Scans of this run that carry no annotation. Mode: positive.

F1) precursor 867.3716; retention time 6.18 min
ions = [(227.0962, 34), (239.1259, 24), (263.1677, 29), (313.2682, 24), (321.1809, 33), (334.1955, 33), (334.9263, 26), (335.8874, 31), (379.8909, 35), (407.8648, 24), (437.1940, 77), (438.1923, 37), (439.1953, 31), (439.7746, 24), (447.0158, 29), (453.1672, 999), (454.1688, 376), (455.1682, 132), (456.1649, 39), (457.1933, 24), (457.2740, 28), (528.1017, 27), (538.1945, 31), (605.5516, 29), (607.5200, 24), (734.1709, 24), (794.9600, 26), (843.0298, 24)]

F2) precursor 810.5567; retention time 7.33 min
ions = [(124.9995, 125), (131.0654, 86), (133.0820, 258), (145.0612, 92), (147.0769, 97), (165.0880, 83), (169.0643, 101), (177.1096, 148), (184.0725, 999), (185.0727, 143), (193.1293, 110), (220.1199, 85), (223.0790, 83), (247.2094, 104), (255.1597, 91), (263.2354, 91), (264.2652, 137), (291.2345, 152), (292.2896, 83), (295.0523, 115), (335.2610, 89), (341.3070, 118), (395.2498, 86), (464.3144, 106), (537.2771, 85), (552.5184, 97), (626.2109, 91), (715.5256, 85)]

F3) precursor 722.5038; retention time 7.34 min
ions = [(83.0798, 177), (87.0467, 189), (121.0791, 151), (131.0654, 151), (133.0838, 189), (178.1149, 278), (184.0736, 999), (185.0804, 193), (187.0887, 153), (204.0883, 212), (218.0780, 144), (245.1326, 189), (248.2109, 170), (264.2577, 158), (265.1675, 160), (291.2292, 544), (292.2387, 148), (330.2101, 151), (331.1680, 165), (333.2440, 148), (343.2277, 146), (393.2291, 217), (419.1989, 153), (423.2533, 141), (429.2473, 148), (440.0705, 167), (578.5182, 144), (722.5136, 295)]

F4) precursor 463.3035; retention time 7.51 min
ions = [(72.8876, 78), (81.0682, 81), (107.0528, 79), (121.0661, 85), (127.0325, 79), (129.0546, 94), (155.0163, 87), (169.0903, 82), (180.0570, 102), (199.0954, 88), (217.0167, 81), (234.1509, 77), (235.1680, 94), (244.1254, 87), (294.3126, 237), (295.3223, 78), (312.3283, 156), (313.3175, 78), (331.1139, 84), (337.2039, 81), (357.2332, 75), (371.3500, 77), (379.2830, 89), (391.3592, 94), (392.2838, 81), (393.3121, 84), (407.2790, 77), (463.3051, 999)]

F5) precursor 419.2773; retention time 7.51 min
ions = [(101.0588, 128), (105.0686, 104), (107.0050, 82), (108.0419, 110), (118.0838, 88), (121.0617, 92), (124.0834, 110), (129.0876, 108), (135.0760, 100), (149.0192, 94), (177.0898, 100), (184.0761, 122), (197.1334, 94), (204.0676, 100), (219.1038, 110), (239.0983, 130), (242.1742, 112), (270.2849, 120), (275.1982, 110), (293.1244, 94), (293.1503, 166), (297.1458, 102), (300.1103, 98), (327.2333, 88), (333.1644, 96), (339.2255, 104), (373.2179, 114), (419.2811, 999)]

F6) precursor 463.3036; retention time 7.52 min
ions = [(98.9843, 72), (104.1051, 64), (109.1004, 57), (111.0379, 51), (131.1020, 79), (141.0506, 58), (149.9843, 72), (157.0700, 69), (165.0310, 65), (186.0820, 56), (195.1764, 67), (202.8089, 60), (211.1593, 53), (241.0574, 55), (245.1579, 58), (247.0789, 65), (247.2414, 53), (267.2046, 73), (294.3210, 161), (312.3229, 73), (330.2142, 53), (337.1628, 53), (350.1085, 67), (376.3507, 58), (377.2041, 67), (385.2841, 57), (405.2640, 57), (463.3029, 999)]

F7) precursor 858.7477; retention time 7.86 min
ions = [(104.0988, 62), (126.0529, 67), (184.0262, 61), (184.0740, 507), (198.1925, 61), (204.0862, 177), (321.2410, 568), (322.2469, 137), (323.2110, 64), (347.2536, 62), (366.1357, 76), (471.2102, 65), (497.3404, 72), (513.1796, 60), (531.5239, 66), (557.2991, 59), (560.5042, 999), (561.1583, 61), (561.5046, 429), (562.5064, 92), (563.5146, 61), (579.5273, 88), (603.5281, 100), (634.6106, 65), (673.5995, 64), (675.6229, 127), (810.6847, 60), (856.2807, 60)]

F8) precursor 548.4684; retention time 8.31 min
ions = [(88.0732, 49), (106.0819, 47), (120.0904, 46), (158.9643, 43), (159.1172, 52), (177.1246, 85), (204.0794, 42), (219.1741, 357), (219.2279, 42), (220.1782, 89), (221.1776, 42), (242.2134, 48), (259.1680, 80), (267.2262, 53), (270.2792, 999), (270.3178, 60), (271.2493, 57), (271.2833, 179), (272.2849, 52), (288.2881, 68), (291.1802, 43), (301.1415, 44), (305.2146, 120), (318.1962, 47), (492.3998, 77), (534.6509, 53), (545.4017, 81), (548.4689, 649)]

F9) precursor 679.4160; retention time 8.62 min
ions = [(124.9330, 60), (138.0584, 85), (181.0801, 57), (184.0721, 375), (193.1046, 56), (219.0980, 63), (252.2629, 55), (256.1265, 56), (264.3074, 51), (266.2835, 54), (283.3266, 61), (285.2471, 56), (324.1880, 58), (331.2407, 64), (350.2670, 59), (355.2487, 55), (361.9981, 56), (369.2693, 59), (371.1281, 63), (377.2744, 59), (379.2779, 95), (393.2176, 53), (416.1930, 57), (509.3551, 59), (528.2939, 65), (529.3014, 52), (538.5223, 81), (679.4197, 999)]

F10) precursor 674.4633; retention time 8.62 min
ions = [(144.0671, 111), (149.0581, 151), (163.1115, 152), (184.0721, 606), (186.0707, 128), (219.1766, 111), (242.1511, 103), (264.2654, 157), (267.1230, 901), (268.1265, 303), (269.1217, 111), (323.1860, 999), (324.1845, 184), (375.2912, 109), (379.2536, 109), (415.1706, 422), (416.1834, 151), (433.1870, 465), (434.1922, 159), (471.2433, 407), (489.2503, 221), (490.2524, 130), (527.2991, 319), (528.2992, 180), (545.3116, 154), (581.2250, 141), (583.3699, 104), (672.6127, 123)]

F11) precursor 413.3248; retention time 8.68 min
ions = [(83.0853, 130), (95.0818, 98), (97.0996, 106), (121.1011, 80), (122.0084, 81), (124.1210, 109), (125.1307, 116), (132.1030, 78), (137.0865, 91), (149.0702, 95), (153.0501, 89), (153.1509, 98), (157.0177, 87), (175.1456, 78), (184.0707, 184), (185.0065, 80), (224.2058, 109), (228.2312, 89), (258.2763, 109), (264.2672, 165), (270.2446, 87), (319.3079, 119), (336.3394, 95), (349.3164, 128), (350.3835, 95), (394.4013, 151), (396.4138, 87), (413.3217, 999)]

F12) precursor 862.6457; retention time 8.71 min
ions = [(126.0485, 114), (133.0828, 258), (144.0670, 144), (177.1120, 165), (184.0721, 999), (185.0750, 116), (186.0746, 120), (204.0867, 203), (240.0643, 118), (263.1257, 122), (264.2878, 142), (298.3152, 116), (299.2979, 102), (335.9055, 102), (337.3570, 144), (475.2013, 105), (485.4739, 107), (495.2148, 104), (502.0193, 109), (551.5246, 107), (553.2565, 160), (554.2585, 173), (603.5355, 285), (604.5270, 147), (605.5571, 321), (675.6323, 109), (684.6516, 125), (862.6390, 107)]

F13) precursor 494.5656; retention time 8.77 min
ions = [(85.0922, 29), (86.9821, 30), (94.0639, 37), (95.0827, 29), (118.0815, 32), (133.1032, 37), (135.1198, 32), (150.9960, 30), (184.0757, 34), (184.1016, 36), (193.1955, 36), (209.1848, 37), (210.1116, 42), (212.0842, 42), (216.0979, 30), (219.1359, 32), (255.2087, 32), (264.2716, 29), (266.9637, 37), (280.2829, 29), (298.2704, 33), (365.2156, 34), (465.4456, 51), (475.3874, 29), (478.5182, 30), (486.1002, 44), (492.2464, 36), (494.5657, 999)]

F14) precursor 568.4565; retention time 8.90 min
ions = [(59.9562, 186), (88.0813, 158), (102.0885, 194), (107.0831, 220), (115.0746, 166), (118.0836, 186), (119.0828, 236), (132.0937, 158), (135.1151, 194), (136.0734, 180), (140.0675, 169), (143.0832, 250), (185.0874, 177), (197.0784, 338), (199.0216, 186), (208.1367, 158), (241.1016, 175), (242.0579, 175), (252.0966, 166), (282.2498, 180), (284.2638, 183), (296.8714, 163), (298.3100, 999), (299.3093, 183), (311.2935, 386), (399.2273, 169), (490.3430, 163), (568.4575, 552)]

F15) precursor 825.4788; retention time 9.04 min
ions = [(141.1638, 44), (144.0886, 56), (146.9771, 47), (169.2119, 56), (184.0725, 999), (185.0748, 118), (198.1088, 45), (206.0545, 45), (265.2809, 46), (284.0029, 45), (285.0021, 45), (303.9727, 45), (305.9832, 223), (522.5790, 53), (542.5060, 71), (565.5669, 45), (566.5553, 56), (633.5601, 45), (642.5800, 47), (648.4728, 85), (666.4800, 47), (682.4875, 46), (687.6312, 50), (725.5578, 107), (726.5578, 49), (769.4758, 83), (822.5624, 48), (825.4876, 129)]

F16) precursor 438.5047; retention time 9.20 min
ions = [(83.0817, 109), (101.0709, 101), (106.0981, 106), (111.0797, 104), (113.0980, 102), (116.0856, 106), (117.9802, 116), (134.0914, 127), (140.0649, 102), (151.0084, 95), (151.1477, 111), (163.0908, 128), (167.1444, 123), (174.0792, 101), (193.1516, 104), (211.1621, 104), (212.2090, 111), (213.1222, 101), (242.1697, 97), (250.1346, 108), (251.2425, 128), (298.3087, 160), (335.2941, 102), (347.2502, 99), (354.3239, 101), (365.1706, 109), (436.3260, 99), (438.5045, 999)]

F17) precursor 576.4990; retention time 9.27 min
ions = [(88.0722, 118), (89.0562, 110), (118.0882, 139), (125.0864, 152), (137.0215, 135), (141.0695, 112), (149.0922, 112), (165.0902, 131), (180.0545, 116), (187.0292, 120), (200.9843, 127), (219.1716, 308), (270.1011, 142), (271.2883, 118), (297.1632, 122), (298.3095, 452), (299.3105, 420), (300.3103, 160), (302.1354, 116), (305.2044, 146), (305.2739, 112), (367.3201, 118), (501.0229, 112), (501.3656, 114), (516.4141, 118), (573.4512, 167), (574.5180, 122), (576.4987, 999)]

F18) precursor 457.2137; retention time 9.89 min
ions = [(95.0461, 43), (95.0808, 42), (116.0535, 41), (142.0647, 169), (143.0645, 113), (161.1344, 69), (170.0689, 58), (194.0811, 75), (198.1128, 51), (210.1049, 58), (219.0908, 71), (226.2522, 52), (228.9666, 42), (246.1016, 999), (247.1077, 269), (247.1564, 42), (248.1128, 41), (254.2844, 51), (255.2823, 48), (299.2985, 44), (357.2336, 42), (415.3462, 48), (440.1924, 45), (441.1891, 56), (454.4994, 232), (455.3525, 42), (455.5032, 105), (457.2166, 59)]

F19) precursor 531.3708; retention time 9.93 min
ions = [(121.0639, 133), (125.0774, 112), (147.1204, 155), (229.1378, 112), (232.1719, 108), (251.0911, 131), (270.2740, 110), (274.0057, 108), (283.2462, 114), (284.2641, 112), (305.1259, 275), (306.1251, 112), (322.1792, 108), (361.1926, 999), (362.1958, 114), (384.3362, 116), (395.3172, 118), (413.1529, 120), (417.2534, 761), (418.2634, 147), (451.4396, 112), (473.3098, 141), (474.3248, 194), (515.5085, 173), (528.5514, 253), (529.3839, 224), (529.4182, 118), (531.3652, 167)]

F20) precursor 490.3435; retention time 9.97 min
ions = [(87.0990, 95), (101.0672, 83), (107.0884, 96), (113.0577, 92), (118.0838, 161), (120.0772, 87), (137.1260, 80), (165.1141, 78), (175.1455, 94), (176.0991, 94), (187.1132, 91), (230.0986, 84), (249.0628, 182), (287.2748, 84), (305.1291, 376), (306.1365, 151), (361.1923, 999), (361.2530, 123), (362.1937, 213), (379.7280, 79), (402.3753, 79), (404.3091, 82), (417.2531, 335), (417.8528, 82), (418.2651, 117), (445.4109, 79), (473.3216, 166), (473.8027, 83)]

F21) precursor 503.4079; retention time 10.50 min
ions = [(88.0722, 486), (97.1017, 389), (100.1099, 389), (107.0401, 437), (111.0819, 576), (118.0839, 409), (124.0790, 486), (135.1154, 416), (145.0998, 479), (184.0804, 486), (193.1544, 479), (193.1986, 465), (203.1402, 389), (219.1746, 527), (256.2627, 486), (271.1508, 444), (284.2946, 465), (301.7589, 506), (313.1525, 395), (323.2937, 479), (340.3471, 430), (409.4042, 451), (427.3583, 389), (439.8501, 416), (457.3638, 402), (501.3825, 999), (501.4498, 770), (503.4044, 943)]

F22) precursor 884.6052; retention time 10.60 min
ions = [(177.0606, 51), (184.0747, 64), (204.1384, 69), (228.2028, 58), (255.2342, 59), (277.1139, 68), (283.9959, 53), (301.0992, 46), (305.9823, 117), (306.9884, 71), (313.2715, 53), (337.3424, 59), (341.3116, 47), (421.2934, 47), (447.1711, 47), (482.2033, 53), (483.5399, 48), (505.3383, 55), (534.2770, 63), (577.6373, 88), (608.9954, 46), (736.9739, 75), (784.5748, 48), (800.8947, 51), (871.1305, 48), (880.5370, 46), (880.6844, 49), (884.6047, 999)]

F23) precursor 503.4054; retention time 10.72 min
ions = [(97.1017, 503), (124.0831, 472), (129.1271, 417), (135.0531, 574), (137.1263, 401), (159.1197, 385), (161.1396, 385), (169.1190, 574), (178.1711, 417), (186.0574, 456), (187.0647, 464), (264.2431, 385), (281.2230, 385), (307.9717, 456), (331.1615, 464), (364.3738, 378), (374.3138, 378), (403.2300, 385), (413.3314, 535), (457.2877, 385), (458.3675, 480), (460.3064, 448), (479.6674, 385), (501.3577, 496), (501.4215, 795), (501.4684, 472), (501.5225, 417), (503.4003, 999)]

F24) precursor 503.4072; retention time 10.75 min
ions = [(93.0280, 495), (95.0856, 760), (101.0731, 687), (110.0662, 632), (123.0430, 623), (123.0827, 495), (133.0647, 513), (156.0704, 522), (159.1148, 467), (207.1208, 522), (207.1723, 550), (217.1638, 513), (220.0558, 467), (256.2651, 513), (268.3176, 669), (279.2201, 660), (281.1767, 486), (284.2941, 990), (352.2175, 486), (369.2396, 495), (441.3656, 495), (444.4530, 477), (485.4538, 559), (500.4169, 541), (500.5279, 504), (501.3858, 632), (501.4278, 687), (501.5139, 999)]

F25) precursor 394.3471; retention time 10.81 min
ions = [(85.0245, 113), (92.0525, 147), (95.0810, 163), (101.0709, 210), (104.0463, 131), (106.0675, 190), (124.9997, 136), (134.0956, 337), (163.0705, 111), (165.0872, 118), (176.0809, 113), (184.0747, 129), (198.1845, 124), (209.0904, 138), (297.1701, 145), (301.1722, 127), (312.3264, 113), (319.2996, 118), (321.1422, 122), (323.2608, 172), (336.1757, 145), (347.2282, 165), (355.3651, 133), (375.3295, 122), (379.3105, 124), (391.3478, 118), (392.1634, 118), (394.3468, 999)]

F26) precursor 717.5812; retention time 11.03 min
ions = [(59.9948, 120), (97.0253, 118), (97.0625, 115), (184.0727, 955), (185.0740, 169), (252.2744, 165), (264.2690, 459), (265.2725, 146), (313.6769, 105), (326.2852, 114), (416.3313, 110), (495.2697, 589), (506.4954, 151), (511.9789, 122), (518.4954, 243), (536.4995, 159), (550.7557, 131), (551.3287, 996), (552.3381, 133), (552.9504, 105), (575.4981, 149), (576.5097, 117), (605.5663, 195), (607.3907, 999), (663.4569, 720), (663.5628, 112), (698.5517, 214), (714.5138, 135)]

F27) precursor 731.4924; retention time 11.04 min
ions = [(97.1036, 44), (127.1491, 37), (176.0440, 34), (182.1947, 39), (183.2130, 39), (184.0723, 352), (197.1169, 36), (252.1603, 36), (256.2455, 35), (308.2925, 35), (337.2955, 36), (339.2895, 83), (403.2737, 36), (551.3270, 38), (589.5299, 69), (592.5676, 53), (607.3854, 48), (661.5773, 36), (663.4476, 49), (685.4339, 57), (686.4396, 867), (687.4424, 999), (688.4446, 314), (689.4388, 72), (704.4534, 41), (727.4547, 45), (728.5595, 36), (729.5685, 54)]

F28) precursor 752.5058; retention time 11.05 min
ions = [(87.0546, 121), (89.1052, 146), (115.8759, 124), (145.1022, 112), (184.0733, 655), (221.1301, 106), (227.1954, 110), (265.2585, 139), (266.2891, 104), (272.1796, 108), (305.2392, 130), (364.2787, 154), (478.2576, 117), (495.2693, 587), (495.3555, 163), (497.2637, 104), (551.3284, 593), (552.3397, 249), (607.3937, 999), (608.3870, 280), (609.3932, 201), (611.5379, 198), (663.4538, 915), (664.4526, 529), (665.4623, 159), (666.4999, 130), (709.5044, 130), (749.5494, 117)]

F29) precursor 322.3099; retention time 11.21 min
ions = [(46.0690, 150), (95.0809, 152), (109.1024, 87), (110.0562, 102), (111.0650, 85), (119.0839, 100), (133.0941, 130), (145.0973, 144), (150.1059, 87), (157.0898, 97), (161.1065, 108), (191.1388, 144), (199.1172, 93), (200.1846, 134), (208.1657, 85), (228.8942, 110), (233.1513, 142), (237.1046, 112), (239.1137, 165), (240.1230, 122), (259.1651, 95), (279.0898, 89), (279.2459, 85), (292.2457, 102), (308.1422, 104), (320.2626, 91), (320.3028, 130), (322.3113, 999)]

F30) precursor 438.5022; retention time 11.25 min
ions = [(86.0946, 86), (101.0688, 109), (109.1003, 123), (124.0856, 99), (127.0638, 83), (130.1568, 101), (132.1030, 99), (138.0938, 99), (143.0548, 92), (176.1467, 83), (189.1664, 96), (211.0493, 90), (211.1100, 134), (211.2284, 97), (242.0953, 86), (242.1696, 92), (243.2814, 77), (244.2528, 99), (254.2763, 97), (259.2036, 107), (267.2466, 85), (296.2043, 90), (337.1456, 120), (375.2868, 79), (391.2176, 110), (391.4024, 81), (419.1829, 99), (438.5027, 999)]

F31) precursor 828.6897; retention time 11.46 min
ions = [(95.0945, 143), (166.0979, 112), (184.0727, 995), (185.0737, 129), (211.2070, 120), (221.2395, 135), (243.1483, 123), (252.2681, 195), (264.2698, 999), (265.2710, 235), (268.2584, 152), (275.1391, 141), (282.2709, 118), (287.0024, 118), (384.3738, 135), (530.8284, 112), (537.9232, 108), (619.6376, 154), (630.6191, 509), (631.6177, 266), (632.6297, 295), (648.6301, 436), (649.6371, 199), (664.6281, 135), (767.6199, 114), (810.6813, 166), (811.6840, 170), (825.6349, 110)]

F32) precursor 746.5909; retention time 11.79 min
ions = [(109.0984, 68), (123.1112, 70), (128.0609, 71), (135.1126, 66), (137.1286, 65), (157.1000, 79), (157.1598, 82), (172.9090, 60), (176.7834, 74), (184.0728, 999), (185.0737, 139), (221.1391, 77), (253.1748, 71), (261.2209, 61), (283.1764, 65), (314.2762, 63), (339.2928, 65), (376.2507, 68), (393.2220, 60), (483.3750, 71), (605.5477, 379), (606.5527, 163), (607.5301, 61), (703.4658, 60), (709.3785, 276), (711.6880, 69), (742.6478, 63), (743.5905, 63)]

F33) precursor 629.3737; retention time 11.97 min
ions = [(90.0608, 162), (118.0839, 291), (137.0959, 154), (176.1469, 135), (209.1105, 154), (223.0823, 145), (225.0491, 143), (249.1328, 175), (256.1851, 226), (261.2657, 145), (264.2785, 143), (286.3058, 137), (289.1617, 183), (305.2114, 135), (327.1294, 148), (356.0698, 162), (412.3819, 205), (441.2186, 137), (461.3558, 140), (481.2661, 151), (496.2594, 137), (498.2858, 154), (515.4388, 132), (588.5340, 145), (593.5018, 154), (627.5364, 210), (627.6523, 143), (629.3739, 999)]

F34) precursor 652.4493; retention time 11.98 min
ions = [(145.0591, 115), (198.1480, 104), (199.0865, 114), (252.2683, 117), (253.2726, 120), (264.1977, 154), (264.2697, 999), (265.0999, 128), (265.2720, 149), (282.2770, 229), (283.2840, 106), (292.2969, 101), (295.3054, 141), (317.2037, 112), (403.3455, 106), (495.2701, 130), (496.2622, 188), (536.5685, 107), (551.3237, 311), (552.3383, 112), (607.3899, 228), (607.5011, 128), (608.3906, 183), (614.6310, 103), (631.6155, 96), (632.6333, 173), (633.0051, 117), (650.6810, 109)]

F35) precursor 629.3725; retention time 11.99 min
ions = [(83.0600, 122), (101.0669, 122), (127.1109, 152), (158.9916, 115), (189.0708, 107), (190.0945, 109), (213.0874, 104), (242.1913, 87), (262.2368, 106), (283.2698, 102), (285.2270, 87), (293.2151, 98), (295.0867, 87), (311.2627, 113), (313.2684, 87), (341.3011, 89), (350.3092, 120), (350.3464, 87), (361.3101, 122), (370.3473, 91), (559.1279, 126), (583.3180, 106), (583.4812, 91), (608.5400, 115), (626.6663, 102), (627.5933, 234), (627.6332, 89), (629.3711, 999)]

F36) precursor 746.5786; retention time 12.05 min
ions = [(82.0701, 81), (99.8733, 107), (101.0649, 73), (110.0597, 75), (158.8889, 80), (184.0714, 999), (185.0742, 92), (186.0083, 77), (216.0691, 76), (260.2576, 80), (264.2677, 176), (265.2670, 108), (282.2800, 80), (283.2865, 104), (465.2362, 84), (494.5558, 79), (519.5355, 81), (540.4800, 75), (546.5258, 138), (547.5260, 190), (605.5535, 393), (606.5500, 290), (607.5771, 144), (693.2898, 79), (709.3765, 206), (710.3920, 95), (743.6132, 85), (744.6317, 111)]

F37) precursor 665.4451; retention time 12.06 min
ions = [(113.0683, 99), (133.0827, 94), (162.1148, 114), (166.1563, 87), (198.9013, 88), (252.2664, 205), (253.2709, 104), (264.2688, 999), (266.2779, 101), (278.2834, 102), (282.2800, 246), (283.2823, 138), (310.2989, 142), (333.3276, 90), (436.4918, 115), (439.2059, 91), (495.2654, 109), (495.3765, 108), (551.3317, 263), (552.3298, 159), (553.3226, 90), (599.4045, 88), (616.6030, 141), (618.6323, 91), (628.6020, 149), (629.3803, 118), (662.6528, 107), (663.5642, 128)]

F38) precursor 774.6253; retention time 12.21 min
ions = [(84.0775, 63), (86.0927, 137), (105.0685, 74), (138.1381, 57), (156.1021, 65), (157.1295, 72), (165.0869, 61), (184.0721, 999), (185.0736, 88), (291.2709, 76), (294.3186, 59), (307.3085, 59), (385.2773, 73), (392.2874, 61), (396.3452, 59), (410.4298, 61), (473.3354, 64), (508.3860, 73), (515.3748, 57), (591.5798, 61), (631.5620, 91), (632.5650, 96), (635.5823, 59), (687.6061, 58), (713.5275, 66), (728.3704, 60), (771.6072, 68), (772.6074, 137)]

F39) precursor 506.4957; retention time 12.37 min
ions = [(81.0685, 306), (82.9841, 286), (83.0819, 262), (101.0672, 259), (106.0882, 259), (124.0843, 270), (132.0989, 278), (163.1522, 259), (212.1170, 306), (241.8178, 255), (254.2872, 419), (256.2625, 705), (258.2821, 376), (268.3038, 251), (270.3092, 302), (282.2778, 270), (282.3188, 976), (283.3208, 278), (284.2936, 540), (296.3318, 388), (426.2711, 255), (429.4082, 251), (447.3028, 764), (448.3096, 302), (464.4833, 454), (484.0535, 290), (492.5509, 999), (504.5146, 670)]

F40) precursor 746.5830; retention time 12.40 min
ions = [(104.1032, 85), (109.1006, 62), (112.8996, 63), (124.0826, 61), (134.0709, 59), (137.0914, 60), (153.0455, 85), (184.0267, 78), (184.0730, 999), (185.0779, 77), (187.2361, 64), (203.1745, 59), (218.1432, 65), (247.2011, 68), (265.2589, 60), (341.2503, 68), (341.3141, 77), (421.2506, 76), (433.2140, 61), (441.3320, 68), (462.2919, 67), (545.4742, 64), (577.5148, 68), (605.5540, 471), (606.5571, 95), (607.5559, 152), (743.6265, 82), (744.2551, 70)]

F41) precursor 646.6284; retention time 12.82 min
ions = [(94.0640, 140), (109.0982, 138), (124.0855, 95), (126.1088, 95), (135.1152, 99), (143.0643, 107), (174.2102, 97), (203.8205, 123), (241.1003, 112), (259.2098, 97), (264.2675, 999), (265.2683, 103), (282.2812, 351), (283.2684, 112), (292.2999, 129), (309.2736, 118), (320.0134, 99), (360.3167, 99), (363.3189, 97), (368.3032, 118), (427.4317, 114), (509.4764, 127), (602.6205, 108), (613.6055, 112), (630.6038, 103), (632.6370, 215), (643.5577, 138), (646.6258, 367)]

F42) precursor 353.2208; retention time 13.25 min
ions = [(106.0654, 120), (123.8378, 107), (124.0852, 229), (145.0734, 122), (147.0892, 103), (148.0856, 686), (149.0744, 135), (149.0789, 103), (157.0725, 133), (181.1524, 131), (181.1738, 116), (183.1457, 101), (189.1091, 120), (208.0138, 126), (213.1164, 122), (215.1030, 101), (229.1470, 116), (229.9723, 111), (230.1400, 999), (231.1213, 182), (233.1453, 111), (238.1374, 126), (253.1397, 135), (253.1619, 114), (254.1347, 131), (267.1038, 114), (284.1404, 144), (310.0925, 148)]

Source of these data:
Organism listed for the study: Pseudomonas aeruginosa group
Acquired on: maXis
Study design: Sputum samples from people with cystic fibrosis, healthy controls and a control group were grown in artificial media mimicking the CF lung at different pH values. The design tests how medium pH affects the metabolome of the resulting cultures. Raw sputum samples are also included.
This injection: setting: pH 5.5; material: sputum culture in artificial CF medium; health: cystic fibrosis
Study: WinCF pH Experiments
Keywords: cystic fibrosis
